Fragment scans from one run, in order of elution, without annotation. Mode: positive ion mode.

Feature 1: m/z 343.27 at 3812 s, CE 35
m/z (Th) | relative abundance
326.16 | 3
325.17 | 100
311.07 | 1
307.19 | 3
285.23 | 1
254.90 | 1

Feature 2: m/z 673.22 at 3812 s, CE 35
m/z (Th) | relative abundance
656.35 | 21
655.72 | 21
654.98 | 100
646.91 | 64
633.22 | 19
627.19 | 16
625.39 | 33
611.50 | 10
568.06 | 35
535.64 | 32
506.70 | 15
468.29 | 12
436.00 | 39
403.40 | 9
341.14 | 10
327.30 | 33
324.47 | 31
309.08 | 13
291.31 | 12
283.21 | 18
270.15 | 26
250.21 | 40
221.21 | 9
209.29 | 17

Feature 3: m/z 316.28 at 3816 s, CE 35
m/z (Th) | relative abundance
302.01 | 2
298.28 | 100
280.26 | 29
262.23 | 4
254.30 | 2
252.37 | 1
251.17 | 1
250.24 | 7
242.27 | 10
238.32 | 3
212.21 | 12

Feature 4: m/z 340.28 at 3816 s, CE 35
m/z (Th) | relative abundance
322.21 | 100
304.27 | 62
286.29 | 5
274.43 | 2
269.18 | 4
257.08 | 2
245.30 | 4
243.12 | 2
231.28 | 2
185.06 | 3
175.14 | 5
173.10 | 2
171.06 | 2
163.18 | 3
160.98 | 5
156.99 | 2
152.02 | 2
148.91 | 2
147.03 | 3
145.10 | 2
134.97 | 3
133.03 | 4
131.00 | 4
121.00 | 4
118.99 | 2
117.05 | 2
106.94 | 3
104.93 | 2

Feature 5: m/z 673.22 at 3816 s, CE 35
m/z (Th) | relative abundance
663.57 | 50
654.97 | 100
641.97 | 44
631.56 | 26
628.60 | 73
623.32 | 49
597.38 | 15
584.14 | 14
560.99 | 45
551.26 | 50
526.06 | 17
513.05 | 37
511.51 | 98
482.92 | 67
393.47 | 47
387.35 | 21
369.07 | 44
339.08 | 21
307.07 | 24
303.10 | 25
292.41 | 76
281.43 | 40
271.09 | 21
248.94 | 57
239.16 | 47

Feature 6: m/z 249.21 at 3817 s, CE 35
m/z (Th) | relative abundance
235.13 | 3
231.03 | 31
221.23 | 7
219.01 | 1
213.08 | 3
207.99 | 3
207.14 | 5
206.45 | 4
204.97 | 2
203.04 | 4
194.04 | 1
192.99 | 3
191.15 | 1
187.08 | 2
179.14 | 1
174.96 | 11
172.88 | 100
164.64 | 1
159.02 | 2
155.12 | 1
153.92 | 2
151.02 | 2
121.07 | 1
116.87 | 10
114.85 | 36
109.07 | 2
100.89 | 5
80.96 | 1

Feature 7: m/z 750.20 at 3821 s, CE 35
m/z (Th) | relative abundance
749.80 | 12
731.76 | 100
703.08 | 11
686.23 | 8
678.96 | 49
660.23 | 23
653.59 | 9
652.95 | 17
641.88 | 32
630.47 | 21
601.19 | 21
588.35 | 68
568.38 | 21
476.47 | 19
465.40 | 10
461.41 | 16
431.49 | 25
336.11 | 23
321.10 | 10
311.48 | 28
308.18 | 10

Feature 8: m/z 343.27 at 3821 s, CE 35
m/z (Th) | relative abundance
325.23 | 100
307.30 | 4
306.57 | 1

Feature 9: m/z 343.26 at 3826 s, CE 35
m/z (Th) | relative abundance
325.18 | 100
307.28 | 5
247.24 | 1

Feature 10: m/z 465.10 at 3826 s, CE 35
m/z (Th) | relative abundance
447.16 | 2
335.03 | 15
303.01 | 100

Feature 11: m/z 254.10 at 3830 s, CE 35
m/z (Th) | relative abundance
237.01 | 1
236.06 | 100
226.03 | 4
224.07 | 2
217.97 | 16
211.27 | 1
210.05 | 2
208.07 | 5
205.92 | 58
200.01 | 2
189.98 | 3
187.98 | 3
177.98 | 1
176.02 | 8
172.03 | 3
163.97 | 1
161.97 | 3
158.10 | 1
146.04 | 3
121.90 | 1

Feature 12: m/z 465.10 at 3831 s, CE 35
m/z (Th) | relative abundance
447.29 | 1
334.93 | 9
303.06 | 100

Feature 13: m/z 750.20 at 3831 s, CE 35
m/z (Th) | relative abundance
732.55 | 44
717.75 | 29
690.02 | 37
657.87 | 44
638.09 | 100
624.05 | 34
602.19 | 21
595.37 | 17
585.17 | 24
506.19 | 21
475.72 | 43
377.18 | 11
250.11 | 14

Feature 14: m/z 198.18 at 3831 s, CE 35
m/z (Th) | relative abundance
179.95 | 58
170.03 | 51
163.08 | 16
156.85 | 13
156.02 | 15
151.93 | 68
134.97 | 14
127.90 | 21
124.95 | 16
121.09 | 47
114.05 | 35
110.87 | 36
109.96 | 12
109.02 | 15
106.97 | 62
99.95 | 27
96.94 | 87
94.97 | 54
92.95 | 36
85.97 | 27
85.09 | 14
82.82 | 100
80.91 | 41
78.88 | 22
71.93 | 13
70.86 | 15
68.90 | 39
66.85 | 14

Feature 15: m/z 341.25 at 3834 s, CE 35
m/z (Th) | relative abundance
341.23 | 2
324.14 | 1
323.20 | 100
311.12 | 1
305.31 | 5
299.78 | 1
295.20 | 2
271.07 | 1
269.19 | 1
267.05 | 2
247.15 | 7
245.13 | 4
239.07 | 1
231.27 | 1
227.09 | 1
223.24 | 1
211.21 | 2
208.91 | 2
173.17 | 1
171.17 | 1
163.09 | 2
160.97 | 1
157.04 | 2
146.93 | 1
134.96 | 4
121.01 | 4
108.92 | 3
106.94 | 1

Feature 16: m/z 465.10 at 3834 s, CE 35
m/z (Th) | relative abundance
446.85 | 3
334.99 | 8
303.11 | 100

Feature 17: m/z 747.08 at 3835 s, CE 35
m/z (Th) | relative abundance
731.03 | 100
728.70 | 21
713.35 | 57
710.71 | 79
709.21 | 32
701.19 | 73
693.11 | 10
688.99 | 51
660.07 | 28
657.04 | 28
637.66 | 12
628.70 | 31
616.86 | 11
605.65 | 28
586.04 | 16
566.40 | 39
548.82 | 20
463.36 | 21
460.45 | 18
453.03 | 26
427.23 | 19
422.48 | 46
399.39 | 12
365.43 | 17
341.92 | 38
318.57 | 13
299.07 | 35
250.96 | 43

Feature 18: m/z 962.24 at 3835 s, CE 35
m/z (Th) | relative abundance
948.51 | 86
918.82 | 100
872.75 | 76
789.67 | 67
782.21 | 38
767.84 | 42
619.46 | 45
462.77 | 96

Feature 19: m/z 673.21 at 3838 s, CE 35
m/z (Th) | relative abundance
654.70 | 41
637.88 | 33
633.06 | 12
627.13 | 96
598.31 | 39
595.16 | 9
593.36 | 17
588.51 | 29
583.20 | 27
575.39 | 14
574.53 | 19
567.29 | 100
556.33 | 32
553.42 | 48
550.85 | 49
545.26 | 14
542.95 | 11
526.20 | 22
504.43 | 12
453.35 | 17
414.10 | 23
375.47 | 23
341.34 | 14
316.25 | 21
312.30 | 10
282.12 | 10
257.37 | 17
251.15 | 25

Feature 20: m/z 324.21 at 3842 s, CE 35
m/z (Th) | relative abundance
306.05 | 2
268.12 | 100
212.07 | 3

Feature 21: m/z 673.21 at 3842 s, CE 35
m/z (Th) | relative abundance
655.34 | 100
654.47 | 58
641.38 | 9
629.21 | 12
623.17 | 9
615.65 | 25
614.80 | 24
613.39 | 6
601.33 | 14
599.19 | 18
586.95 | 27
585.40 | 13
527.46 | 14
493.36 | 20
484.42 | 6
457.56 | 15
413.99 | 11
394.93 | 27
380.31 | 6
357.44 | 7
353.37 | 10
340.01 | 25
331.98 | 6
316.10 | 72
304.84 | 43
268.03 | 21
214.18 | 13
191.20 | 15

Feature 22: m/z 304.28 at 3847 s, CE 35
m/z (Th) | relative abundance
287.23 | 100
269.21 | 40
259.11 | 1
257.35 | 2
252.27 | 3
251.24 | 2
239.24 | 1

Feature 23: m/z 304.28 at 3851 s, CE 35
m/z (Th) | relative abundance
287.20 | 100
269.31 | 38
257.29 | 1
252.25 | 3
251.35 | 2
165.02 | 1

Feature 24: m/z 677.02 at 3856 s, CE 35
m/z (Th) | relative abundance
659.95 | 14
659.24 | 100
658.38 | 33
641.38 | 10
633.47 | 26
631.45 | 46
621.26 | 29
616.39 | 22
592.62 | 12
578.40 | 13
571.32 | 50
545.02 | 10
543.03 | 8
506.57 | 20
473.13 | 25
441.23 | 8
428.97 | 20
375.75 | 35
326.95 | 11
323.34 | 30
317.38 | 33
316.29 | 80
314.48 | 14
306.17 | 9
304.46 | 40
286.66 | 8
277.04 | 10
220.85 | 7

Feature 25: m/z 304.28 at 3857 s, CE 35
m/z (Th) | relative abundance
287.23 | 100
269.24 | 47
263.72 | 2
262.22 | 1
259.21 | 2
257.31 | 3
252.34 | 3
247.06 | 2
245.19 | 1
239.16 | 1
234.20 | 1
215.08 | 2
164.87 | 2
140.72 | 2
132.97 | 1
106.89 | 1

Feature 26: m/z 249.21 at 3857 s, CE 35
m/z (Th) | relative abundance
239.97 | 2
237.86 | 2
232.08 | 3
231.00 | 26
221.04 | 13
219.00 | 1
208.07 | 2
207.07 | 3
205.11 | 3
203.08 | 4
200.81 | 2
192.94 | 5
191.12 | 2
190.13 | 2
189.11 | 5
187.23 | 2
177.20 | 4
174.82 | 13
172.87 | 100
158.82 | 2
148.99 | 2
137.06 | 1
132.70 | 2
123.13 | 2
117.01 | 16
116.37 | 2
114.89 | 32
100.95 | 4

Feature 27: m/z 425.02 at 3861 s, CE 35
m/z (Th) | relative abundance
408.34 | 14
407.27 | 100
406.39 | 53
389.15 | 11
379.38 | 29
370.13 | 8
367.31 | 14
366.19 | 12
365.23 | 13
357.92 | 14
351.29 | 13
347.17 | 11
341.22 | 8
340.38 | 16
335.40 | 9
327.33 | 13
325.49 | 11
318.50 | 10
305.32 | 10
295.32 | 11
292.82 | 12
291.03 | 8
267.31 | 9
265.32 | 8
215.17 | 18
211.04 | 9
196.16 | 13
175.39 | 11

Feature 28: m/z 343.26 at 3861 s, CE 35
m/z (Th) | relative abundance
325.25 | 100
307.33 | 4

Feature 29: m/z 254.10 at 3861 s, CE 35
m/z (Th) | relative abundance
236.99 | 1
235.98 | 100
226.10 | 4
218.02 | 19
211.10 | 2
210.11 | 4
208.01 | 3
206.01 | 61
194.13 | 4
189.88 | 3
188.08 | 5
182.14 | 1
176.06 | 10
172.01 | 4
164.05 | 3
162.06 | 5
145.96 | 3
121.92 | 2
110.14 | 1

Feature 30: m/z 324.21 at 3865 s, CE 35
m/z (Th) | relative abundance
306.14 | 2
268.10 | 100
212.03 | 4

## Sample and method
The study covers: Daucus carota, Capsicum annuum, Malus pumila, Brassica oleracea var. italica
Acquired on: LTQ-FT (Thermo Fisher Scientific)
Sample: tissue: peeled bulb; organism: Allium cepa; isolate: KDRI2022_SE62_KP012
Project: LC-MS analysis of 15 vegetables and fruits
